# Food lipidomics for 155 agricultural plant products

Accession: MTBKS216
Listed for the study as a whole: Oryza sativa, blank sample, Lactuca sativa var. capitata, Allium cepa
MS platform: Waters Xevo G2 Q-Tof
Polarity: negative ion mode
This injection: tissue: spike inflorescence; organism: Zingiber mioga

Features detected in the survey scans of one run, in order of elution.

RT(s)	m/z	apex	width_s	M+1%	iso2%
283	1059.7123	8.6e2	11	-	-
283	956.6481	3.3e2	3	-	-
283	1043.7186	3.3e2	6	-	-
283	821.5817	5.0e2	4	-	-
283	1024.6892	2.7e2	9	-	-
284	1024.6672	6.3e2	6	-	-
284	322.7188	3.2e2	5	-	-
284	848.5977	3.0e2	13	-	-
285	1550.2201	6.5e2	3	-	-
285	817.5585	4.6e2	4	-	-
285	299.2080	3.8e2	5	-	-
285	700.4954	2.8e2	8	-	-
285	693.4580	6.2e2	4	-	-
285	783.6169	4.6e2	4	-	-
285	800.5380	3.4e2	5	-	-
285	1558.2115	3.1e2	5	-	-
285	994.6870	2.9e2	9	-	-
286	805.5705	9.2e2	6	-	-
286	1051.6867	6.7e2	5	-	-
286	1036.6970	5.9e2	2	-	-
286	873.5747	3.4e2	4	-	-
286	136.0524	3.0e2	4	-	-
286	1045.6868	7.8e2	7	-	-
286	1015.7186	7.2e2	2	-	-
286	1025.6613	5.2e2	3	-	-
286	1027.6757	2.8e2	4	-	-
287	1067.7394	3.7e2	4	-	-
287	1072.7153	5.6e2	7	-	-
287	1031.6993	5.3e2	4	-	-
287	961.6020	4.3e2	6	-	-
287	144.8817	4.2e2	10	-	-
287	829.5941	1.0e3	3	-	-
287	648.5655	7.5e2	4	-	-
287	317.2138	6.1e2	1	-	-
287	1026.6682	4.8e2	5	-	-
287	1055.7034	4.7e2	2	-	-
287	957.6555	3.1e2	3	-	-
288	803.5506	7.3e2	3	-	-
288	1016.6761	6.4e2	4	-	-
288	1041.7083	6.0e2	11	-	-
